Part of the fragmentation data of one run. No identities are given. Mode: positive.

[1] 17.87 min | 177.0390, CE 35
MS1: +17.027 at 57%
  94.9764|5
  128.9870|7
  140.8793|100
  148.9945|3
  158.8371|8

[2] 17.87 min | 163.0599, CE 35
  84.9972|3
  88.9966|3
  90.9551|2
  100.8645|2
  103.0077|15
  107.0187|10
  108.8941|2
  115.0008|2
  117.0056|62
  118.9541|1
  120.9347|58
  127.0321|6
  130.9825|12
  134.9811|8
  145.0142|100

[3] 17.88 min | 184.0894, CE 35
  69.9143|1
  85.9549|3
  97.8983|1
  105.9067|2
  113.9843|1
  128.0661|1
  130.0533|3
  137.9970|16
  142.8878|9
  147.9548|31
  155.0695|2
  156.2020|1
  158.9754|1
  160.9507|2
  166.0322|100
  167.1059|2
  174.8846|3

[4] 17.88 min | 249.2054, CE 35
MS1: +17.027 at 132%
  86.9856|3
  100.9584|3
  116.9396|12
  122.9291|3
  127.0110|3
  148.8162|2
  151.0192|5
  158.8842|2
  160.9382|4
  164.9625|2
  173.0875|100
  175.0288|4
  189.1347|3
  193.1030|4
  203.0240|4
  213.0872|2
  220.9825|2
  231.0732|40

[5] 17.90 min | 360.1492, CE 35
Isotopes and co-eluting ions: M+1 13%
  106.0543|3
  127.0114|4
  144.8534|5
  163.0590|6
  180.0213|8
  198.1523|8
  258.8365|3
  272.2865|4
  276.9263|6
  285.7521|2
  288.8003|15
  299.9496|3
  306.3022|2
  306.9593|7
  313.8547|2
  315.7632|2
  324.7641|100
  342.8224|75

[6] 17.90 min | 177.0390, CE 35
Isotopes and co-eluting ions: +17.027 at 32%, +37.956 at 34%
  128.8996|7
  140.8941|100
  148.9938|2
  158.9754|7

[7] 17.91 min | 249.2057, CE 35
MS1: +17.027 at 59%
  86.9947|5
  100.8658|5
  114.9364|37
  116.8622|11
  131.1044|2
  149.0719|3
  151.0967|6
  158.9357|2
  173.0254|100
  174.9049|9
  186.9749|2
  189.0629|3
  191.1397|2
  193.0953|5
  202.9718|5
  207.0604|3
  221.0332|5
  231.0081|45

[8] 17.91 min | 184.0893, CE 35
  70.0640|2
  124.0706|2
  129.9508|5
  137.9968|15
  141.9751|5
  142.9149|10
  148.0231|21
  151.9874|1
  156.1214|5
  166.0090|100

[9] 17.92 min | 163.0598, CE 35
  84.9625|2
  88.9661|1
  91.0651|2
  98.9452|1
  101.0349|1
  102.9864|14
  107.0365|12
  108.9599|2
  115.0647|3
  116.9818|54
  121.0173|61
  127.0417|4
  130.9917|14
  135.0126|11
  144.9877|100

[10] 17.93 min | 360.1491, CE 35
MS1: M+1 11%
  145.0478|5
  162.8588|9
  179.9707|7
  180.7981|4
  198.0948|10
  258.7944|4
  276.0117|4
  276.7114|6
  289.1254|8
  297.2848|4
  306.6730|18
  313.8468|3
  322.9252|4
  324.3904|61
  324.9966|100
  341.3122|56
  342.1462|27
  342.9217|99

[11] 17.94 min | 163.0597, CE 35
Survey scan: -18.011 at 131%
  84.9858|1
  89.0157|5
  97.0496|1
  99.0253|3
  100.8939|1
  102.9111|14
  106.9176|12
  108.8831|2
  114.9910|4
  116.9637|59
  119.9420|1
  120.9623|68
  126.9776|6
  130.9622|15
  135.0117|15
  145.0255|100

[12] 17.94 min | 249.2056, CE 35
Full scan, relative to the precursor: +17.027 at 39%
  100.8956|4
  116.9878|14
  126.9329|2
  132.9349|2
  148.9447|2
  150.9867|4
  158.9130|2
  173.1285|100
  174.9247|11
  176.9844|4
  189.0426|6
  193.0140|7
  203.0838|9
  205.1034|2
  207.2032|3
  213.0616|4
  221.2332|4
  230.9771|49

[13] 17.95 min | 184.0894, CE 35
  70.0001|1
  85.9193|2
  111.9926|2
  130.0618|5
  138.0893|11
  141.9530|3
  142.9823|6
  147.9871|25
  156.1149|3
  165.9755|100

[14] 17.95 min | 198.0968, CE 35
  66.9767|19
  68.9592|40
  71.9858|22
  78.8893|17
  80.9092|39
  82.9601|100
  92.9347|35
  94.9529|53
  97.0416|84
  100.0610|21
  106.9066|45
  111.0793|35
  114.0160|31
  121.0078|59
  125.1121|19
  128.0913|24
  162.9619|24
  179.9358|49

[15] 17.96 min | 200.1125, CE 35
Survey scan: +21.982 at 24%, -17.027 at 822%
  71.9414|4
  83.9178|5
  85.9019|4
  96.0642|6
  98.1076|5
  110.9629|6
  111.9991|6
  122.1338|11
  140.1850|9
  153.9011|8
  155.0122|5
  156.0472|7
  157.0871|3
  158.9031|4
  172.0816|6
  181.9526|100
  183.0201|73
  191.0804|9

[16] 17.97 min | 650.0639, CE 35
  250.9944|57
  323.8257|33
  395.3027|72
  398.7220|61
  472.0594|66
  580.8130|68
  591.2880|80
  633.2461|100

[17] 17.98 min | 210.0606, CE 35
  174.9948|5
  192.8246|100

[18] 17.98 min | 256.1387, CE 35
  102.0200|7
  123.9791|39
  130.0131|30
  135.9474|9
  185.1288|16
  185.9279|8
  196.1923|18
  203.9672|17
  210.9328|14
  212.0535|36
  214.9777|14
  221.2246|8
  227.8710|25
  234.0458|10
  238.1305|90
  239.0741|100
  242.0837|7
  247.2704|15

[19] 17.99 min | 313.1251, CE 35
  130.9930|8
  147.0910|5
  162.8862|2
  164.9202|16
  181.0532|5
  182.9041|100
  219.1967|1
  227.1252|1
  237.0328|5
  250.9390|1
  253.0853|2
  266.9877|6
  268.8091|2
  272.0945|30
  277.0932|2
  285.1924|3
  295.1973|14

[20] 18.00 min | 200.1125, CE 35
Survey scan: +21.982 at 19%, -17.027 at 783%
  96.9874|9
  97.9484|10
  111.9482|9
  122.1234|6
  125.8414|8
  129.9219|6
  152.0091|9
  154.1178|16
  155.1282|15
  156.8806|8
  158.9384|16
  170.1120|8
  170.8909|6
  172.1314|23
  176.7861|8
  181.9390|99
  183.0475|100
  190.9033|10

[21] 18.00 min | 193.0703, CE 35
  94.8905|2
  116.9715|4
  118.9895|3
  121.0885|2
  122.8972|2
  128.9775|8
  133.0091|2
  134.9925|2
  136.9507|3
  139.0952|5
  146.9420|100
  149.1690|2
  151.0099|4
  151.8746|2
  156.8776|44
  163.1504|5
  165.0308|12
  175.0356|55

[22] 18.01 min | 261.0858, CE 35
  84.9759|2
  131.0434|100
  149.1602|1
  201.0337|3
  215.0177|7
  233.1520|2
  243.1244|20

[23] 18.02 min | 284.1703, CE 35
  94.9986|14
  104.8695|23
  108.9816|8
  126.8569|7
  135.0911|6
  144.8403|5
  196.1989|5
  230.8818|34
  237.9304|9
  239.1445|29
  242.1516|7
  248.3138|60
  249.0420|100
  255.7373|10
  265.2754|20
  266.1417|47
  266.9879|17
  270.1281|59

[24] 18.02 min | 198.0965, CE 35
  66.9795|18
  68.9154|49
  72.0091|18
  80.9991|54
  82.9746|100
  85.9839|23
  92.9578|51
  95.0297|43
  97.0226|83
  100.0119|33
  106.9609|49
  111.0573|30
  114.0937|34
  120.9692|57
  128.0380|37
  156.0494|20
  163.1128|19
  179.9260|56

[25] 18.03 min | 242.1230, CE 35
  91.0946|6
  110.0009|4
  127.8800|5
  140.9751|5
  177.0068|13
  183.0112|100
  196.0221|30
  197.0770|15
  198.0103|14
  200.1671|9
  201.0857|13
  206.1963|19
  206.8905|14
  212.0600|7
  213.9887|5
  223.1281|14
  224.0065|100
  224.9478|76

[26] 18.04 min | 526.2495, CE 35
  166.0512|12
  183.0633|100
  184.0800|37
  301.8984|21
  315.1825|6
  350.0350|59
  351.3632|4
  354.2382|7
  362.8737|5
  364.0812|3
  377.8872|8
  396.8667|4
  421.9272|3
  427.9669|9
  463.2901|4
  480.4109|4
  508.7619|26
  509.3692|21

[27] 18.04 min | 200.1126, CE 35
  81.0499|5
  81.9236|5
  94.0206|8
  94.9437|4
  96.9889|4
  97.9211|5
  100.8994|5
  110.9910|4
  120.8989|6
  138.0884|6
  154.0317|6
  158.9766|5
  164.0714|5
  170.0377|7
  172.0122|13
  181.8844|100
  183.0187|91
  191.0987|8

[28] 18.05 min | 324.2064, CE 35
  212.1502|2
  268.1878|100

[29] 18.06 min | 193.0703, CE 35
  94.9602|1
  117.0363|1
  119.0744|3
  122.8442|2
  128.8951|7
  132.9643|2
  137.1548|3
  138.9728|3
  146.9523|100
  148.9649|2
  151.1514|3
  156.8078|43
  163.1088|2
  164.1215|2
  165.0594|14
  174.9740|40
  184.0976|1

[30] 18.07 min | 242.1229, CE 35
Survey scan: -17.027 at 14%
  84.0521|5
  94.8761|4
  143.9577|6
  146.1197|4
  154.0965|26
  164.1958|9
  172.1453|14
  176.8887|8
  182.9453|89
  189.1282|5
  196.1479|28
  197.0348|43
  198.0424|8
  207.0218|8
  214.2325|5
  224.1542|100
  225.0205|63
  232.8038|11

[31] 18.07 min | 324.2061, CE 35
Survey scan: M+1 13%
  212.1834|3
  268.1588|100

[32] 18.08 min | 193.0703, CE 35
  95.0192|2
  116.8387|2
  118.9355|2
  129.0348|9
  130.9029|1
  132.9956|1
  134.8918|3
  137.0596|3
  138.9182|4
  147.0128|100
  148.9477|3
  151.1820|4
  156.9451|55
  160.9488|2
  162.8730|5
  165.1507|7
  174.9020|53
  177.1369|1

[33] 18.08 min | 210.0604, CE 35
  174.8790|5
  192.9351|100

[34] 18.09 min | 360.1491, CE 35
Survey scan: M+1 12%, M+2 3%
  135.0781|6
  152.9732|10
  162.9741|6
  227.0956|13
  231.0959|15
  271.0989|14
  285.2746|12
  289.2841|15
  290.0623|8
  294.2192|6
  301.0545|49
  313.1368|12
  314.9828|12
  324.0298|19
  324.8586|25
  332.9452|12
  342.8086|100
  343.8693|33

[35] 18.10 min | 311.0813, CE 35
  117.0027|2
  130.9957|2
  144.9396|4
  162.9587|25
  180.9965|100
  235.0193|16
  275.0222|2
  283.2021|1
  293.0031|12

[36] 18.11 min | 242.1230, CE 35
  83.0190|3
  99.0368|3
  108.9144|5
  154.1435|3
  171.2021|4
  173.1334|3
  177.0556|7
  182.9337|82
  196.0981|40
  197.2289|14
  198.1395|9
  199.8470|8
  200.8632|12
  206.1531|5
  206.8849|8
  214.2628|5
  224.0440|100
  225.0475|46

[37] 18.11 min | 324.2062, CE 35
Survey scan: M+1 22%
  212.1653|3
  268.1719|100
  278.7909|2

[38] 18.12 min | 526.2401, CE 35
  164.9812|63
  166.0867|9
  182.9901|100
  184.0096|62
  251.0309|5
  275.8931|5
  309.3078|7
  332.2922|19
  339.8831|8
  349.1606|48
  365.0945|6
  395.6597|8
  396.9333|8
  427.9981|13
  481.2438|11
  484.3779|7
  489.9198|8
  508.9465|20

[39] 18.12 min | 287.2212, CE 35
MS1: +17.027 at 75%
  124.9962|100
  140.9848|3
  174.9652|7
  177.0577|4
  187.2283|2
  196.9059|6
  199.0909|6
  203.0797|16
  214.1289|3
  222.9749|6
  225.0324|10
  241.0266|14
  242.1218|3
  243.2570|3
  251.2415|3
  259.1489|8
  269.1104|28
  277.6904|5

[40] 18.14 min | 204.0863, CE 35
  59.9479|96
  83.9216|9
  84.9872|27
  95.9411|26
  113.9532|79
  126.0350|56
  127.0517|12
  138.0675|25
  143.9998|21
  145.0383|82
  149.9376|8
  156.0286|23
  161.9600|10
  162.8920|29
  167.9993|100
  186.0115|85
  187.0643|32
  194.9696|10

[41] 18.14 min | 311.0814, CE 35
  131.0300|2
  145.0210|2
  162.9830|24
  180.9611|100
  234.9905|16
  275.0963|2
  283.0024|2
  293.1696|10

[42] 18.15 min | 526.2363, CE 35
  165.0466|19
  166.0922|8
  172.0857|6
  177.2056|6
  182.9991|100
  184.1366|32
  240.0429|8
  286.7413|17
  289.2712|9
  305.8839|6
  325.1234|11
  350.1617|50
  361.1472|16
  363.9819|11
  384.2374|13
  396.0818|9
  477.8741|13
  508.9572|7

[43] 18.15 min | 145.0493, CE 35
  84.8903|2
  98.9129|25
  126.9246|100

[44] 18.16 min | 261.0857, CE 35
  131.0008|100
  134.8335|1
  147.0466|1
  171.0949|1
  182.8168|1
  184.9872|2
  199.1679|1
  201.1642|1
  215.1358|8
  219.1837|1
  225.0954|1
  233.0716|2
  243.0566|18

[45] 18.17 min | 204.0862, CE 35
  59.9616|62
  84.9570|17
  95.9592|22
  113.9863|53
  117.0253|4
  125.9706|41
  126.9275|6
  137.9889|23
  143.9380|23
  144.9613|66
  150.0172|8
  156.0462|24
  161.9324|7
  163.0324|17
  167.9228|100
  176.0279|5
  186.0157|66
  187.0956|26

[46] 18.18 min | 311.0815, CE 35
  131.0150|2
  144.9740|3
  162.9767|24
  180.9544|100
  235.0190|15
  275.1105|2
  283.0858|2
  293.0134|15

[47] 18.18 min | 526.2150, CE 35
  165.9148|21
  183.1696|77
  183.9629|100
  226.8545|7
  243.1468|9
  247.1358|6
  266.0785|6
  268.2864|6
  272.1082|13
  340.3766|11
  349.1520|20
  350.0237|20
  363.9758|31
  397.2196|10
  479.9940|7
  481.4625|9
  508.1634|24
  509.0137|8

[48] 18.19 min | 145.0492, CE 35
  84.9472|2
  98.9150|25
  126.9146|100

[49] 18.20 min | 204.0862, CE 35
  83.9415|13
  84.9369|22
  95.9031|19
  96.9610|6
  114.0034|67
  125.8785|52
  127.0289|10
  138.0770|25
  144.1641|43
  145.0700|69
  149.9518|13
  156.0422|25
  162.1762|11
  163.0269|19
  167.9895|100
  180.9902|9
  186.0041|66
  186.9939|33

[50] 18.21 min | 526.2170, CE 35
  164.9816|12
  166.0218|19
  183.0114|62
  184.0213|100
  221.1636|11
  346.1202|5
  349.8884|21
  362.9880|4
  428.0724|11
  479.9507|20
  481.3926|7
  507.8539|9
  508.8825|18

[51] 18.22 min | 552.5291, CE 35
  165.2124|9
  285.3057|14
  299.1877|8
  309.7765|19
  331.9315|27
  337.0212|13
  376.2673|10
  377.1979|22
  377.9760|10
  421.9163|100
  422.9340|23
  436.2753|14
  465.1450|8
  507.3724|13
  516.0436|19
  533.8627|35
  535.0128|77
  536.4402|13

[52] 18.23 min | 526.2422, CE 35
  165.0344|23
  166.0566|21
  182.0042|4
  183.0152|100
  184.0402|86
  228.9544|4
  309.2003|6
  363.9624|15
  391.8045|6
  395.9510|6
  427.9479|10
  471.1414|4
  476.9620|5
  481.5838|5
  483.3808|8
  507.4016|6
  508.1839|13
  508.8385|10

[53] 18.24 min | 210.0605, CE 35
  174.9075|5
  192.8635|100
  200.9382|1

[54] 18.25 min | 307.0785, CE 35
  130.9668|100
  145.0665|6
  176.9706|3
  191.1739|1
  201.1017|1
  229.0089|2
  245.0200|3
  260.9490|6
  271.0676|2
  279.0773|1
  289.1726|39

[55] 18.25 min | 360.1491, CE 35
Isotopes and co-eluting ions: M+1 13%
  180.8632|9
  198.9912|19
  256.8631|6
  268.8101|9
  271.0668|10
  289.2380|9
  299.1063|17
  300.9381|100
  307.3113|23
  308.1724|7
  313.1275|24
  316.1705|13
  317.1922|25
  324.8757|47
  325.7748|70
  332.7898|8
  343.2503|58
  343.9605|44

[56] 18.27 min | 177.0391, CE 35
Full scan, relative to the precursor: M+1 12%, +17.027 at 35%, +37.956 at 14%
  94.8798|5
  128.9100|6
  140.9252|100
  148.9474|1
  158.9541|5

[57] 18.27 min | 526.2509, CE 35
  165.1609|15
  166.0753|25
  182.9946|92
  184.0749|100
  305.2188|10
  324.8470|5
  345.8647|8
  349.2546|28
  349.9776|23
  363.1666|10
  371.3904|4
  378.3873|6
  395.0275|10
  437.1317|4
  464.3532|4
  496.1885|4
  508.1535|24
  509.3337|14

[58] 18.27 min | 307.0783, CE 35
  127.0006|1
  130.9216|100
  145.1298|7
  177.0037|7
  191.0201|1
  201.0432|1
  208.9932|1
  219.1624|1
  231.1962|1
  235.1203|1
  242.8197|1
  245.0057|2
  247.0109|2
  261.0812|7
  263.3087|2
  265.7415|1
  271.0956|3
  289.1947|49

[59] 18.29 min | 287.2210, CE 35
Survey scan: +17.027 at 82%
  124.9796|100
  163.0594|3
  171.0215|3
  174.9926|3
  176.9333|6
  186.9744|3
  198.2410|2
  199.1656|7
  203.0604|17
  223.1588|5
  225.0768|9
  241.1132|5
  243.1011|3
  250.8748|3
  259.2269|4
  268.3342|13
  269.1745|25
  270.2448|2

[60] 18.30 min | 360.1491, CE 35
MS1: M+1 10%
  144.9135|2
  163.0427|4
  180.1172|8
  198.1698|3
  254.2546|2
  258.8478|5
  272.0604|4
  274.2677|2
  278.8437|3
  300.2025|4
  306.9722|8
  313.3494|4
  314.3663|3
  324.0591|15
  324.9444|81
  341.3784|68
  342.6507|100
  351.1274|4

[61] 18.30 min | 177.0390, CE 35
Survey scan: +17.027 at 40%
  94.9735|5
  129.0125|7
  140.9308|100
  158.9832|4

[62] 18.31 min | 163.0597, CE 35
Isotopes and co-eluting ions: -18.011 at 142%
  84.8926|2
  88.9091|2
  98.8967|2
  100.9636|1
  102.9961|11
  107.0218|12
  108.9015|4
  114.8528|2
  116.9381|44
  121.0362|54
  126.9327|6
  130.9564|4
  134.9198|15
  144.9544|100

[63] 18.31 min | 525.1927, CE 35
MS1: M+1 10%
  165.0856|10
  183.0736|100
  234.9400|1
  344.9541|1
  349.0043|12
  406.1260|1
  427.0087|2
  507.1727|3

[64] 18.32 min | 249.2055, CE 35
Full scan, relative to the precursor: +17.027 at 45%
  86.9465|2
  100.9270|7
  114.9202|36
  116.9389|13
  132.8824|2
  151.0982|3
  158.9659|3
  173.0786|100
  174.8993|9
  176.1657|2
  189.1019|3
  191.1254|2
  193.0566|4
  203.0462|5
  204.9471|4
  207.1363|2
  213.0215|4
  231.1591|39

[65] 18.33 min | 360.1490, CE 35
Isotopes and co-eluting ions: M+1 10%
  113.0359|3
  126.9436|4
  145.0691|6
  163.0836|5
  174.1092|3
  197.0097|2
  198.1657|10
  246.8355|3
  271.9903|11
  282.8593|2
  297.3493|3
  307.0040|10
  323.6788|5
  324.8123|92
  332.3932|2
  341.3985|81
  342.7744|100
  351.8250|4

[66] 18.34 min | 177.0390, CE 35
  94.8788|5
  129.0094|6
  140.8999|100
  159.0202|5

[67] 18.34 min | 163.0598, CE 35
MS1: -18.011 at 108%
  82.9984|1
  84.9827|1
  89.0631|3
  90.8676|1
  98.9659|1
  102.9874|12
  106.9285|10
  108.9227|2
  114.8906|2
  116.9637|56
  120.9911|43
  126.9417|7
  131.0059|6
  134.9184|13
  145.0198|100

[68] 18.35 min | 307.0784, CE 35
  130.9958|100
  145.0154|5
  177.0382|4
  193.1805|1
  201.0416|1
  218.9315|3
  230.9392|1
  245.0628|4
  246.2312|1
  247.0664|2
  260.0589|1
  261.0790|6
  262.9419|1
  271.1407|5
  277.0679|2
  278.8387|1
  289.0276|50
  290.0202|1

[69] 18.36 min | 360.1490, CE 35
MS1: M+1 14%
  106.0553|3
  127.0092|3
  145.0197|4
  163.0134|3
  198.0016|3
  258.9486|6
  270.8522|2
  272.2018|3
  288.8312|15
  301.1132|3
  306.2252|4
  306.9281|12
  316.3148|2
  324.8051|100
  332.1474|2
  337.3414|4
  340.8660|6
  342.7963|96

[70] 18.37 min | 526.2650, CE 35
  147.9313|4
  164.9817|11
  166.0289|2
  182.9326|90
  184.0714|100
  283.3017|3
  285.8925|3
  328.9528|3
  335.9880|6
  345.1342|3
  348.9622|7
  350.0189|16
  363.9777|5
  365.0549|6
  432.0013|5
  480.8243|3
  507.6910|2
  509.5834|3

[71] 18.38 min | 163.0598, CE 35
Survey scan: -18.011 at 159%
  85.0315|2
  88.9216|2
  99.0119|1
  100.9781|2
  102.8820|14
  107.0093|13
  109.0026|2
  114.9555|3
  116.9581|61
  120.9218|52
  126.9971|6
  131.0507|7
  134.9248|15
  144.9837|100

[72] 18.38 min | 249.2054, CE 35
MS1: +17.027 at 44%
  86.9719|5
  100.9253|7
  114.9543|26
  116.8878|14
  151.0345|3
  160.8054|2
  173.0384|100
  174.9678|9
  177.0349|2
  179.0882|2
  189.0581|2
  191.0807|2
  193.0480|4
  203.0023|7
  207.0714|2
  212.9932|3
  221.2152|2
  231.0266|33

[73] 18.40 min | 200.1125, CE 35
  68.0087|3
  82.9454|3
  84.0950|5
  95.0507|6
  97.1087|5
  99.0878|4
  100.9708|3
  112.1410|5
  112.9416|4
  114.0373|4
  127.8421|3
  144.0924|6
  154.1637|5
  159.0177|3
  172.0714|8
  181.8652|60
  182.9958|100
  191.1445|9

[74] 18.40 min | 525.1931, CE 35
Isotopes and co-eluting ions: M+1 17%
  165.0485|14
  183.0016|100
  349.0646|8
  351.0864|1
  362.9266|4
  394.9363|2
  420.7312|1
  497.9380|1
  506.6751|3
  507.3472|2

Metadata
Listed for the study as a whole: Petroselinum crispum, blank sample
Acquired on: LTQ-FT (Thermo Fisher Scientific)
This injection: tissue: shoot; cultivar: Paramount; treatment: greenhouse grown, 15N labeled
Project: LC-MS analysis of parsley
Repository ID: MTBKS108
